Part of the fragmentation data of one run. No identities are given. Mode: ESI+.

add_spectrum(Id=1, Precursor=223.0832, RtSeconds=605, peak_list=[(112.9459, 29), (117.0811, 25), (120.0103, 30), (121.0763, 18), (127.0919, 26), (137.0856, 18), (149.1228, 42), (162.0918, 18), (169.0569, 22), (172.9735, 19), (176.0883, 18), (178.9881, 30), (183.1060, 21), (191.0252, 71), (207.0614, 100), (209.0346, 30), (210.0393, 49)])

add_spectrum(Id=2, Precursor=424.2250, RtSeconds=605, peak_list=[(120.0963, 100), (127.1035, 7), (145.0686, 5), (146.0786, 5), (155.1191, 5), (158.1116, 6), (166.1076, 11), (186.1193, 10), (187.1095, 5), (208.0847, 5), (208.1375, 5), (209.1637, 6), (211.1753, 6), (214.1109, 7), (226.1150, 6), (230.1399, 5), (231.1401, 30), (235.0278, 5), (239.0862, 5), (270.1794, 7), (275.1028, 7), (282.1327, 5), (293.2639, 5), (345.2099, 5), (362.2132, 9), (369.2704, 6), (376.1488, 6), (376.2372, 5)])

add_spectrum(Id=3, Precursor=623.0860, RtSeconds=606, peak_list=[(269.0212, 4), (274.9684, 5), (289.9860, 8), (290.9643, 5), (291.9761, 5), (309.9920, 5), (330.0035, 4), (331.9989, 13), (333.9929, 5), (352.0085, 9), (354.0048, 6), (394.0239, 28), (414.0304, 13), (416.0281, 14), (456.0486, 22), (458.0438, 8), (476.0580, 22), (478.0536, 40), (540.0793, 100), (541.0781, 9), (558.0898, 33)])

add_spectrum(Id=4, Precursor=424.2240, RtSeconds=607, peak_list=[(111.0818, 7), (119.0858, 8), (120.0981, 100), (121.0982, 10), (136.0825, 7), (146.0828, 7), (149.1531, 7), (153.0831, 8), (159.1246, 7), (168.1258, 8), (186.1175, 13), (193.1218, 7), (204.1446, 8), (210.1205, 7), (217.1689, 9), (219.1633, 9), (231.1438, 26), (232.1466, 12), (237.1682, 8), (270.1501, 7), (275.1451, 9), (278.2264, 8), (291.1306, 7), (294.1864, 11), (298.2020, 8), (312.1682, 10), (354.3091, 7), (364.2108, 9)])

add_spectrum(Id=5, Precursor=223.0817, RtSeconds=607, peak_list=[(103.0649, 25), (111.1040, 27), (112.1271, 31), (132.0985, 32), (148.9393, 21), (154.0835, 38), (164.0953, 20), (164.1152, 22), (177.0144, 20), (178.1170, 25), (182.0027, 24), (191.0309, 30), (196.0900, 19), (207.0614, 100), (208.0692, 62), (209.0428, 89), (221.1305, 22)])

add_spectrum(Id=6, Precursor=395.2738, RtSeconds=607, peak_list=[(97.0419, 41), (110.0896, 62), (120.0625, 48), (125.0446, 61), (142.0832, 45), (144.1194, 100), (145.0862, 41), (145.1578, 43), (147.0970, 44), (174.0788, 44), (190.1251, 40), (197.0843, 42), (207.1729, 51), (208.1313, 45), (208.2098, 44), (209.1591, 41), (209.1867, 44), (212.0818, 58), (221.1638, 46), (229.1268, 43), (256.1349, 45), (258.1653, 41), (268.1529, 96), (279.1429, 40), (287.1477, 49), (299.1489, 52), (313.2120, 40), (351.2310, 46)])

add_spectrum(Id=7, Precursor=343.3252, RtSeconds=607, peak_list=[(95.0968, 9), (96.0901, 10), (114.1075, 8), (123.0625, 9), (124.1436, 9), (128.9771, 7), (141.1206, 36), (146.0767, 9), (158.1134, 10), (167.0560, 9), (169.1052, 7), (172.0848, 7), (173.1202, 8), (179.0589, 7), (201.0907, 15), (211.1387, 17), (229.1313, 11), (240.2655, 100), (241.2666, 15), (258.0504, 7), (262.9930, 7), (263.1343, 7), (264.1259, 13), (280.2368, 7), (283.1924, 7), (294.1469, 9), (312.0845, 8), (339.0875, 8)])

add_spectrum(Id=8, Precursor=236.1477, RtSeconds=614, peak_list=[(120.0969, 100), (121.0991, 23), (122.1084, 6), (131.0704, 6), (131.0894, 6), (136.1553, 6), (147.1113, 10), (163.1413, 9), (173.0116, 8), (181.1206, 13), (189.1534, 7), (191.0277, 6)])

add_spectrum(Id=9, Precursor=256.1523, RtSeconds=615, peak_list=[(95.0993, 7), (96.0938, 5), (97.0209, 6), (98.1047, 5), (107.0612, 6), (112.0693, 6), (116.0501, 5), (116.1253, 5), (120.0652, 5), (125.0843, 6), (128.0862, 5), (138.0711, 5), (144.1119, 5), (148.0928, 5), (154.1137, 5), (168.1367, 55), (169.1384, 25), (170.1454, 9), (190.0559, 5), (196.1310, 8), (201.1141, 5), (207.0140, 5), (207.0653, 6), (212.1633, 6), (214.1470, 100), (215.1405, 7), (225.0779, 17), (240.1587, 5)])

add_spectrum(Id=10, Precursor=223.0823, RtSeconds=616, peak_list=[(102.0704, 9), (118.0562, 6), (121.1191, 8), (137.0239, 6), (147.0813, 8), (149.1316, 6), (151.1024, 11), (161.0653, 11), (161.1324, 13), (163.0622, 8), (165.1482, 6), (167.0838, 6), (170.0582, 8), (176.0028, 7), (182.9986, 8), (189.0423, 8), (191.0268, 56), (192.0274, 31), (193.0219, 13), (195.0244, 6), (196.9952, 7), (198.9946, 10), (206.9356, 7), (207.0608, 100), (208.0567, 17), (209.0392, 79), (210.0367, 10), (211.0334, 16)])

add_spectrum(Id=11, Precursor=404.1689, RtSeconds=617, peak_list=[(98.9968, 9), (121.1164, 7), (132.1182, 8), (136.0787, 100), (138.1529, 6), (156.1023, 6), (159.0098, 6), (163.0761, 8), (165.0204, 5), (170.0857, 5), (171.0370, 7), (187.1084, 6), (193.1300, 7), (195.0332, 10), (196.1273, 5), (202.0964, 6), (210.1842, 6), (213.0472, 23), (244.1848, 8), (245.0523, 5), (254.1529, 8), (259.2066, 6), (269.1188, 6), (272.1960, 7), (308.2001, 6), (320.1896, 8), (370.2714, 5), (376.9129, 7)])

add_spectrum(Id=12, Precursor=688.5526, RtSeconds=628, peak_list=[(97.1164, 6), (109.1158, 4), (121.1151, 4), (135.1362, 6), (137.1480, 4), (140.0869, 3), (157.0826, 4), (161.1536, 3), (163.1695, 4), (179.1986, 3), (209.1624, 3), (219.2439, 5), (220.2442, 3), (237.1439, 3), (237.2569, 12), (238.2561, 3), (247.1629, 3), (254.1287, 5), (280.3021, 13), (311.2992, 5), (329.2147, 3), (335.2670, 4), (366.2289, 3), (547.5461, 100), (548.5544, 42), (549.5625, 30), (550.5640, 8), (686.4047, 3)])

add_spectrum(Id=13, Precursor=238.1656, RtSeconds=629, peak_list=[(95.0969, 3), (96.0991, 2), (108.0927, 6), (109.0791, 6), (115.9815, 2), (119.1002, 8), (120.0728, 2), (120.0940, 2), (121.1053, 5), (135.0848, 2), (135.1220, 2), (136.1305, 28), (137.1098, 5), (137.1323, 5), (138.0776, 2), (140.0875, 2), (148.0957, 9), (150.1513, 5), (154.0627, 2), (162.1135, 4), (163.1308, 2), (173.1125, 2), (178.1172, 2), (178.1467, 100), (179.1497, 9), (194.1036, 2), (194.1702, 2), (210.1120, 2)])

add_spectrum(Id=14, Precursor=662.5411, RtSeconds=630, peak_list=[(95.0970, 7), (159.1169, 8), (187.0877, 8), (209.1044, 7), (212.1690, 8), (216.0550, 7), (216.1143, 7), (220.2574, 9), (225.1365, 8), (225.2513, 9), (272.9760, 7), (280.3101, 7), (320.1309, 10), (326.2545, 7), (331.1612, 8), (336.1159, 8), (338.1553, 7), (352.2671, 7), (400.1627, 7), (506.3528, 7), (507.3195, 8), (521.5317, 100), (522.5294, 29), (523.2340, 7), (523.5411, 12), (534.3223, 7), (622.1227, 9), (660.3312, 7)])

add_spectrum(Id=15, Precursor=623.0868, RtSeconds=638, peak_list=[(289.9858, 9), (291.9802, 5), (309.9928, 4), (311.9966, 4), (330.0069, 4), (332.0010, 9), (352.0082, 10), (354.0045, 6), (394.0270, 21), (396.0294, 5), (414.0368, 15), (416.0312, 17), (456.0517, 12), (458.0445, 6), (476.0618, 19), (478.0605, 30), (479.0553, 4), (540.0817, 100), (541.0854, 11), (558.0991, 32)])

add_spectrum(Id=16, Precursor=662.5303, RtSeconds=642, peak_list=[(95.1049, 12), (121.1150, 8), (136.0787, 14), (137.1473, 9), (164.1005, 9), (195.1266, 9), (212.2325, 12), (229.1394, 12), (237.2544, 14), (249.0752, 8), (296.1575, 8), (311.3050, 9), (319.2731, 12), (327.1479, 11), (331.1313, 13), (335.2761, 14), (337.2774, 18), (344.1564, 8), (349.1378, 10), (349.2370, 10), (364.2385, 9), (371.3133, 13), (437.3973, 10), (521.5318, 100), (522.5340, 49), (523.5475, 44), (524.5467, 14), (615.3922, 9)])

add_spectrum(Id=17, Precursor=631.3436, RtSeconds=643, peak_list=[(109.1098, 5), (142.9655, 7), (202.9681, 5), (227.1265, 6), (237.0791, 5), (277.1294, 5), (285.1659, 5), (298.1836, 5), (315.1667, 5), (315.2245, 7), (319.1621, 6), (321.2885, 9), (329.1773, 7), (345.7103, 5), (361.1565, 6), (414.3845, 5), (461.2396, 7), (487.3054, 6), (499.3277, 7), (500.4146, 7), (565.3291, 11), (567.3378, 17), (583.3451, 100), (584.3544, 36), (585.3507, 70), (586.3652, 30), (587.3708, 10), (594.3347, 8)])

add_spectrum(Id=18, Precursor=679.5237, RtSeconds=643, peak_list=[(123.1372, 73), (169.0700, 49), (181.0699, 69), (184.0381, 45), (194.0246, 46), (209.1076, 48), (215.1253, 48), (226.1380, 46), (239.2619, 85), (244.1698, 87), (268.2933, 60), (290.0484, 48), (297.2162, 44), (300.1425, 53), (327.2097, 56), (340.9389, 54), (344.1819, 53), (351.2780, 52), (367.1596, 45), (380.9816, 47), (415.2000, 47), (419.1783, 45), (537.5535, 100), (538.5611, 56), (621.3239, 54), (622.1273, 57), (677.3823, 70), (677.4617, 47)])

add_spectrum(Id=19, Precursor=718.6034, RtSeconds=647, peak_list=[(122.0996, 10), (149.1504, 9), (155.0366, 7), (155.0955, 8), (187.0803, 11), (203.2201, 8), (235.2391, 8), (240.2741, 8), (265.2889, 15), (295.2517, 9), (303.2870, 8), (305.2737, 8), (308.3362, 10), (337.2814, 19), (339.3406, 13), (346.1584, 8), (379.3042, 8), (380.1053, 8), (399.2642, 10), (424.1146, 8), (575.5883, 59), (576.5822, 17), (577.6021, 100), (578.6041, 47), (579.6096, 8), (589.4167, 10), (635.3586, 9), (703.5267, 8)])

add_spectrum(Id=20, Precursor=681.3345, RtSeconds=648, peak_list=[(173.1086, 21), (174.0658, 20), (187.0848, 28), (282.3136, 21), (283.1484, 20), (305.1945, 24), (322.1961, 19), (333.2460, 32), (337.2825, 31), (366.1978, 19), (429.0435, 20), (437.2145, 26), (438.2634, 19), (446.2542, 25), (453.1989, 20), (525.5639, 19), (537.5613, 31), (538.5837, 31), (545.3663, 19), (546.3507, 21), (586.5096, 19), (589.3763, 19), (591.3537, 100), (592.3632, 38), (622.1173, 24), (635.3532, 42), (678.5565, 26), (679.5623, 51)])

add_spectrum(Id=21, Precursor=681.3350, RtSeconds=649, peak_list=[(100.0862, 21), (103.1413, 27), (138.0769, 24), (155.0319, 24), (173.0959, 22), (174.9820, 24), (211.1726, 21), (241.1740, 29), (255.0728, 24), (261.2029, 21), (303.1408, 23), (315.1847, 29), (350.2282, 26), (365.1375, 28), (383.2713, 22), (396.2514, 22), (417.1513, 26), (439.2111, 30), (537.5612, 100), (538.5748, 43), (539.5764, 32), (591.3600, 58), (592.3525, 36), (622.1263, 22), (678.5423, 24), (679.3740, 42), (679.5319, 62), (679.5711, 34)])

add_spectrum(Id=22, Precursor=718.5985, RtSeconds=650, peak_list=[(95.0994, 15), (97.1127, 17), (123.1349, 8), (134.0653, 9), (135.1350, 12), (140.0891, 8), (143.0531, 12), (219.2399, 9), (221.2525, 8), (247.2813, 9), (249.2857, 8), (265.2849, 10), (270.1721, 10), (281.1832, 8), (313.3173, 8), (336.2692, 8), (361.2518, 8), (388.1621, 8), (390.1760, 11), (391.3061, 10), (400.2357, 9), (404.1973, 9), (445.2782, 8), (575.5898, 64), (576.5883, 27), (577.5978, 100), (578.6108, 33), (579.6035, 14)])

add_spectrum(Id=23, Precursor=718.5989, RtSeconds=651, peak_list=[(95.0970, 9), (120.1008, 7), (121.0566, 6), (137.1575, 11), (147.1026, 7), (154.0890, 10), (164.9421, 7), (173.1549, 7), (175.1747, 6), (211.1321, 7), (247.2743, 11), (266.2898, 6), (267.1148, 7), (280.2945, 7), (308.3375, 8), (309.2499, 10), (330.1205, 6), (355.2963, 6), (359.1460, 6), (359.2206, 6), (375.3141, 8), (387.2949, 6), (447.2622, 6), (575.5875, 43), (576.5927, 29), (577.6056, 100), (577.7070, 6), (578.6108, 45)])

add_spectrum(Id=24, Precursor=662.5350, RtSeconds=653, peak_list=[(115.0928, 8), (160.0465, 7), (181.1115, 6), (204.0459, 7), (211.1283, 8), (214.1848, 8), (258.1530, 6), (265.1122, 6), (311.3075, 7), (313.3170, 7), (326.1901, 7), (328.2702, 7), (333.2474, 7), (335.2626, 9), (342.2077, 7), (351.2663, 8), (355.1722, 9), (367.3032, 7), (413.3028, 8), (425.2288, 6), (466.2411, 7), (521.5303, 100), (522.5383, 37), (523.5470, 50), (524.5394, 11), (525.5447, 9), (600.3932, 7), (600.4958, 7)])

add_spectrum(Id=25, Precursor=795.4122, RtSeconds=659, peak_list=[(103.1376, 46), (107.0638, 38), (112.0322, 43), (115.0895, 46), (155.1332, 43), (214.1394, 36), (218.1459, 37), (284.0289, 52), (307.1400, 42), (349.1377, 38), (368.2445, 55), (381.1090, 38), (397.3604, 35), (402.1780, 46), (410.3057, 39), (437.2537, 57), (438.2781, 63), (452.2874, 36), (497.1399, 35), (517.2458, 37), (587.9232, 41), (677.4029, 57), (692.4836, 41), (704.4568, 65), (705.4358, 90), (706.4691, 69), (741.9988, 35), (749.4577, 100)])

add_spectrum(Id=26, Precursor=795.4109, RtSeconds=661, peak_list=[(107.0646, 39), (134.1185, 39), (136.0868, 34), (151.1686, 33), (189.1588, 36), (222.1534, 36), (229.0777, 44), (283.0730, 38), (285.1884, 32), (295.1160, 41), (346.3275, 34), (354.2597, 41), (357.2018, 36), (360.9961, 33), (390.3160, 34), (403.2937, 39), (422.2751, 34), (452.2930, 38), (457.2356, 33), (466.3197, 33), (481.3710, 33), (632.3352, 37), (633.2451, 35), (659.4393, 40), (705.4450, 100), (706.4731, 46), (707.4301, 55), (750.4551, 35)])

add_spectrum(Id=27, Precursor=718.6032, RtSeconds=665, peak_list=[(95.1007, 4), (107.0987, 4), (109.1147, 9), (135.1329, 9), (144.1262, 4), (149.1457, 4), (163.1722, 4), (177.1909, 4), (237.2492, 5), (239.2756, 7), (245.1163, 4), (247.2785, 5), (265.2900, 10), (280.3055, 8), (281.3076, 4), (299.9057, 9), (308.3389, 8), (313.3150, 4), (339.3330, 6), (340.3380, 8), (407.2352, 6), (551.6005, 4), (575.5869, 45), (576.5953, 32), (577.6042, 100), (578.6074, 42), (579.6205, 9), (716.7424, 4)])

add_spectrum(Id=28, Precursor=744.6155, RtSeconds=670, peak_list=[(121.1195, 7), (130.0914, 7), (135.0953, 5), (151.1686, 6), (164.0362, 7), (175.0634, 6), (178.0970, 5), (179.2038, 6), (183.0785, 6), (219.1822, 7), (229.1368, 5), (247.2748, 6), (265.3013, 13), (300.1382, 6), (344.2261, 6), (367.2096, 5), (370.3109, 6), (413.1564, 7), (419.3189, 6), (421.2048, 6), (431.2229, 6), (597.3669, 8), (603.6199, 100), (604.6232, 29), (605.6268, 7), (624.6104, 6), (740.6599, 6), (742.3890, 6)])

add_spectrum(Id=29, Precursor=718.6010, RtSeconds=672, peak_list=[(95.0966, 12), (97.1144, 6), (99.1255, 3), (109.1193, 3), (123.1324, 8), (135.1349, 4), (141.1833, 4), (153.1521, 3), (184.1687, 3), (234.1158, 3), (235.2010, 4), (237.2614, 6), (265.2895, 8), (265.3087, 9), (266.2898, 4), (294.3329, 3), (308.3386, 4), (309.3518, 4), (339.3386, 7), (407.3496, 11), (563.5925, 4), (575.5902, 56), (575.6434, 4), (576.5927, 20), (577.6047, 100), (578.6123, 43), (579.6133, 7), (716.6260, 4)])

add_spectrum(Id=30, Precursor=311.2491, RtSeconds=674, peak_list=[(97.0807, 5), (109.0806, 6), (109.1264, 5), (110.1246, 4), (111.0575, 4), (125.1150, 12), (139.1330, 4), (145.1254, 4), (153.1160, 20), (155.1224, 10), (155.1539, 5), (179.0953, 5), (181.1497, 9), (183.1756, 6), (195.1679, 19), (208.1319, 5), (209.1943, 7), (214.1324, 4), (219.2523, 4), (237.2563, 19), (247.2509, 4), (251.2396, 8), (265.2554, 100), (266.2548, 5), (266.2776, 4), (293.2545, 37), (294.2640, 13), (296.0797, 4)])

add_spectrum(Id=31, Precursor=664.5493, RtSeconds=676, peak_list=[(95.0974, 3), (109.1137, 10), (136.0609, 3), (142.9558, 3), (153.1115, 3), (168.0708, 3), (191.1996, 4), (210.1062, 3), (211.2361, 12), (233.2062, 3), (239.2713, 10), (254.2789, 11), (285.2823, 3), (292.2434, 2), (296.2064, 3), (313.3223, 7), (319.2803, 4), (321.2806, 4), (323.2749, 3), (337.2906, 4), (340.1512, 3), (366.1873, 3), (521.5372, 31), (522.5444, 8), (523.5515, 100), (524.5598, 28), (525.5587, 5), (601.5820, 3)])

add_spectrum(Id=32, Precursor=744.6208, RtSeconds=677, peak_list=[(111.1334, 8), (121.0861, 7), (123.0585, 6), (123.1317, 9), (152.1733, 7), (165.0358, 11), (191.0231, 7), (225.1032, 9), (225.2554, 7), (226.1019, 7), (265.2916, 16), (308.3442, 8), (335.2738, 9), (339.3433, 9), (341.2025, 6), (389.1644, 6), (395.2656, 8), (406.3398, 6), (433.2369, 7), (445.3086, 18), (446.3223, 8), (448.0233, 6), (463.3953, 7), (468.8539, 8), (520.3055, 6), (579.3394, 8), (603.6280, 100), (604.6326, 40)])

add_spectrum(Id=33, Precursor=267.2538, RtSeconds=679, peak_list=[(95.0969, 35), (97.0869, 24), (107.1019, 20), (111.0586, 38), (121.1182, 18), (125.1127, 20), (126.0489, 19), (135.0735, 30), (135.0948, 24), (150.1486, 19), (151.1259, 20), (155.1348, 21), (163.1669, 20), (175.1745, 20), (179.1709, 20), (184.1128, 17), (196.1674, 25), (197.1795, 26), (206.0799, 17), (209.1875, 21), (210.1848, 24), (211.2012, 100), (212.2028, 33), (222.0962, 20), (224.1267, 25), (225.2142, 85), (244.7982, 18), (251.1662, 30)])

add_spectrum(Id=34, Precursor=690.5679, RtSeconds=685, peak_list=[(95.1008, 4), (109.1189, 4), (121.1209, 4), (122.1223, 4), (123.1371, 3), (137.1512, 2), (149.1544, 3), (156.9850, 2), (163.1699, 2), (198.2118, 2), (211.2345, 2), (219.2476, 3), (237.2565, 5), (239.2753, 4), (265.2930, 2), (280.3177, 5), (281.3028, 3), (311.3044, 6), (319.3435, 2), (391.3350, 3), (524.5518, 3), (547.5543, 60), (548.5607, 31), (549.5710, 100), (550.5735, 27), (551.5898, 17), (552.5948, 3), (644.5219, 2)])

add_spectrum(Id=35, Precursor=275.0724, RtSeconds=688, peak_list=[(98.1052, 4), (100.0924, 3), (101.0904, 3), (106.1031, 3), (111.0606, 3), (116.0638, 7), (132.0323, 9), (137.0799, 2), (144.0654, 100), (145.0703, 11), (146.1056, 3), (149.1585, 2), (152.0719, 3), (174.1549, 3), (175.1318, 3), (176.0961, 2), (178.0798, 2), (185.1261, 2), (189.1585, 3), (191.2086, 2), (202.1555, 2), (203.1379, 3), (215.2379, 3), (218.1387, 2), (230.2770, 2), (240.1849, 2), (256.2967, 4)])

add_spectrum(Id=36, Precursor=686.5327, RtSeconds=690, peak_list=[(99.0569, 5), (120.9852, 12), (121.1185, 9), (123.1304, 6), (127.1364, 5), (153.1607, 5), (163.1731, 6), (164.0367, 16), (193.2245, 7), (237.2559, 19), (280.3093, 14), (297.0744, 5), (311.3006, 7), (321.2248, 6), (375.3040, 5), (458.2818, 6), (504.0893, 5), (523.5494, 29), (524.5555, 16), (543.5396, 7), (545.5370, 19), (546.5403, 5), (547.5574, 100), (548.5596, 38), (549.5731, 80), (644.5439, 5), (683.5375, 19), (684.5482, 16)])

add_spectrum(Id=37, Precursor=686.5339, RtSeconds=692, peak_list=[(97.1152, 5), (107.0971, 4), (120.9842, 9), (121.1175, 4), (123.1336, 4), (135.1373, 8), (149.1561, 5), (164.0343, 24), (219.2431, 6), (237.2561, 6), (239.2619, 3), (280.2964, 3), (282.3268, 4), (283.1376, 4), (311.3010, 3), (383.2912, 4), (391.3432, 4), (405.2666, 4), (523.5522, 16), (524.5536, 6), (545.4729, 3), (545.5366, 12), (546.5505, 5), (547.5572, 100), (548.5551, 29), (549.5743, 52), (549.6316, 4), (683.5562, 6)])

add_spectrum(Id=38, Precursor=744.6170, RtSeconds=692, peak_list=[(120.9850, 6), (123.0633, 7), (184.1060, 5), (205.2248, 8), (247.2715, 9), (253.1888, 9), (263.1349, 5), (265.2927, 18), (272.1761, 6), (293.2850, 7), (339.3521, 10), (348.3093, 8), (351.2708, 7), (359.0699, 6), (373.1824, 7), (419.0226, 6), (440.2037, 6), (451.1267, 5), (486.7784, 6), (599.5931, 6), (601.5595, 6), (603.5065, 5), (603.6262, 100), (604.6335, 47), (605.6416, 11), (741.6318, 5), (742.4206, 6), (742.6550, 6)])

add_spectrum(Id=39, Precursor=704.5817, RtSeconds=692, peak_list=[(123.1337, 7), (127.0967, 7), (167.0806, 9), (237.1440, 7), (237.2549, 7), (259.1676, 6), (267.1552, 7), (285.0562, 6), (296.3421, 7), (319.0600, 6), (325.3306, 11), (327.3325, 6), (331.1896, 7), (341.2200, 5), (344.2073, 6), (344.2456, 6), (354.1296, 7), (355.1284, 12), (359.0917, 7), (371.1613, 8), (387.2577, 9), (391.3376, 12), (549.5603, 6), (562.5743, 6), (563.5887, 100), (564.5891, 32), (565.5943, 21), (566.6030, 16)])

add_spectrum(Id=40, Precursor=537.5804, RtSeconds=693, peak_list=[(98.1228, 5), (100.0570, 5), (124.0582, 5), (150.9335, 5), (177.1918, 5), (207.1326, 5), (214.0072, 6), (217.1116, 5), (223.1000, 5), (225.0754, 9), (225.1188, 6), (249.1722, 7), (250.1116, 6), (256.3035, 23), (281.3421, 15), (282.3232, 100), (283.0693, 5), (283.3246, 29), (284.3403, 18), (285.0516, 5), (299.3526, 16), (307.2072, 5), (311.3345, 24), (326.2669, 6), (337.2800, 6), (350.2469, 5), (463.3469, 6), (485.3768, 6)])

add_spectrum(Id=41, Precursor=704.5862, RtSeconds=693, peak_list=[(109.1154, 15), (125.0428, 8), (137.1557, 6), (171.0288, 7), (189.1533, 6), (191.1003, 6), (223.1273, 6), (225.2565, 7), (235.1001, 7), (239.1301, 6), (247.2818, 6), (251.2744, 7), (287.0562, 7), (298.1388, 6), (299.1089, 8), (313.3243, 9), (320.0942, 6), (345.1296, 6), (355.1264, 15), (374.3671, 6), (379.2577, 8), (391.2934, 8), (439.2386, 6), (444.3330, 6), (523.5480, 13), (563.5912, 100), (564.5924, 70), (565.6082, 21)])

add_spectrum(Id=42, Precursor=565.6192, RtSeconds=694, peak_list=[(128.1226, 8), (175.0957, 7), (182.1092, 8), (211.1209, 8), (212.1270, 7), (216.1149, 7), (217.0948, 7), (243.1878, 7), (246.8286, 7), (263.1288, 12), (267.1605, 8), (267.1843, 8), (267.3067, 7), (281.3434, 9), (282.3206, 83), (287.2009, 7), (295.1793, 7), (301.3500, 8), (310.3603, 100), (311.3573, 23), (319.2672, 11), (327.3849, 14), (350.2469, 8), (357.1987, 8), (363.1238, 10), (413.2549, 8), (521.3286, 7), (523.3260, 9)])

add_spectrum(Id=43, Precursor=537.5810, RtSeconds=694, peak_list=[(159.0738, 6), (177.0145, 6), (191.1368, 6), (256.3026, 21), (259.1898, 5), (265.1651, 5), (269.1413, 6), (281.3363, 22), (282.3233, 100), (283.0746, 10), (283.3217, 33), (284.3423, 10), (285.0854, 6), (292.1475, 5), (299.3526, 24), (300.3476, 15), (311.3353, 11), (342.1834, 6), (379.2042, 8), (450.3724, 6), (461.3447, 14), (467.3303, 5), (471.3951, 7), (477.4024, 7), (486.3807, 5), (492.2886, 6), (535.3342, 6), (535.3927, 7)])

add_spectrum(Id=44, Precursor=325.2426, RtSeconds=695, peak_list=[(111.0924, 66), (112.1013, 81), (122.0810, 72), (142.0954, 70), (142.1142, 59), (149.1508, 73), (150.1608, 59), (151.1129, 86), (152.0935, 73), (155.1723, 78), (177.1545, 59), (183.1453, 61), (195.0293, 68), (197.1460, 82), (204.1726, 56), (217.1580, 83), (250.0753, 71), (263.1377, 90), (267.1719, 65), (268.2414, 60), (279.2793, 100), (283.2166, 78), (301.7827, 58), (302.2921, 63), (310.3610, 70), (323.2359, 94)])

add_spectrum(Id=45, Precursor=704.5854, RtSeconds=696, peak_list=[(95.0946, 7), (105.0876, 5), (109.1163, 11), (118.1049, 5), (137.1186, 5), (137.1518, 5), (194.1427, 5), (215.0186, 5), (239.1625, 5), (251.2857, 6), (253.1788, 6), (253.2860, 7), (274.3276, 5), (280.3042, 6), (299.1091, 7), (303.0696, 9), (310.1601, 6), (349.1937, 7), (355.1137, 6), (359.0904, 11), (497.0817, 5), (561.5749, 10), (563.5910, 100), (564.5941, 52), (565.5521, 5), (565.6061, 23), (566.6172, 7), (702.5579, 5)])

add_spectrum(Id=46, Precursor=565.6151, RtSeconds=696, peak_list=[(165.0746, 6), (189.1124, 6), (194.1174, 7), (225.1500, 6), (247.1700, 6), (253.1808, 7), (266.0876, 6), (277.1606, 6), (281.3391, 18), (282.3214, 86), (283.3310, 7), (293.0489, 6), (299.3517, 29), (305.2806, 7), (309.3732, 29), (310.3589, 100), (311.2191, 9), (311.2857, 7), (311.3626, 36), (327.3865, 12), (337.2991, 7), (349.2152, 6), (430.1313, 6), (435.2592, 6), (473.5352, 6), (477.2784, 9), (563.4738, 10), (563.9554, 7)])

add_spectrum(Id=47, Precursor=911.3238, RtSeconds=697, peak_list=[(103.0933, 8), (135.0535, 3), (147.1252, 8), (148.1273, 3), (167.1120, 3), (257.1762, 3), (361.0620, 3), (405.3146, 3), (415.3806, 3), (447.1732, 3), (475.0634, 3), (478.0628, 3), (549.5042, 4), (554.0931, 100), (555.1068, 20), (556.0919, 5), (560.6190, 3), (587.6353, 3), (598.4282, 3), (626.1179, 3), (629.5618, 4), (642.1641, 4), (735.5768, 5), (837.4560, 4), (852.6277, 3), (894.3718, 6), (909.5368, 3), (909.7079, 7)])

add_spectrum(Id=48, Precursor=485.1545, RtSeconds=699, peak_list=[(135.1396, 23), (146.1055, 20), (207.0614, 20), (215.0214, 24), (215.1859, 20), (223.0983, 53), (224.0997, 74), (225.0734, 97), (226.0850, 57), (227.0751, 71), (229.0516, 28), (230.0631, 22), (233.1810, 20), (249.0378, 28), (252.1891, 26), (281.0994, 23), (284.0897, 31), (285.0803, 20), (287.0574, 23), (299.1119, 100), (300.1095, 56), (301.1068, 75), (302.1074, 25), (357.1259, 26), (359.1174, 26), (382.2422, 22), (391.2634, 26), (450.4155, 29)])

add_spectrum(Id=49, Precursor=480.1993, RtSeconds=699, peak_list=[(167.0808, 9), (169.0643, 3), (207.0629, 8), (223.0982, 65), (224.0989, 17), (225.0786, 66), (226.0821, 12), (227.0608, 5), (228.0555, 3), (229.0563, 3), (265.0764, 3), (267.0440, 3), (281.0962, 15), (282.0950, 8), (283.0764, 9), (284.0760, 3), (285.0577, 5), (294.2141, 5), (297.1241, 3), (299.1084, 100), (300.1085, 25), (301.1042, 16), (355.1242, 9), (417.2766, 3), (432.2762, 4), (434.2693, 7), (435.2739, 3), (477.3406, 3)])

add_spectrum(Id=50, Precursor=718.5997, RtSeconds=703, peak_list=[(95.1000, 6), (97.0752, 2), (97.1151, 3), (109.1197, 5), (111.1317, 3), (121.1189, 6), (123.1353, 4), (135.1355, 6), (163.1747, 3), (165.1887, 3), (237.2632, 8), (238.2636, 4), (239.2735, 6), (247.2793, 3), (265.2943, 16), (266.3011, 5), (280.3110, 5), (308.3366, 7), (311.3107, 5), (312.3120, 2), (313.3224, 8), (339.3428, 7), (575.5943, 90), (576.6041, 41), (577.6130, 100), (578.6130, 36), (579.6252, 6), (648.3737, 2)])

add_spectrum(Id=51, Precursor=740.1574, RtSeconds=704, peak_list=[(99.0927, 18), (111.0605, 21), (121.1256, 17), (148.1291, 15), (164.0348, 100), (185.1106, 30), (202.1139, 26), (223.1019, 17), (233.2623, 16), (242.1733, 92), (243.1772, 17), (329.2164, 17), (365.2716, 15), (413.4190, 17), (481.2715, 22), (556.0897, 16), (575.5922, 55), (576.5920, 35), (577.6121, 26), (597.5809, 45), (598.5785, 42), (599.5933, 58), (602.5640, 20), (603.6299, 72), (637.3893, 16), (697.5953, 26), (737.6201, 27), (738.6165, 46)])

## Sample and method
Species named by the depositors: Colostethus panamansis
Instrument: maXis
This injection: medium: R2A broth; extract: ethyl acetate; setting: dorsal skin
Study: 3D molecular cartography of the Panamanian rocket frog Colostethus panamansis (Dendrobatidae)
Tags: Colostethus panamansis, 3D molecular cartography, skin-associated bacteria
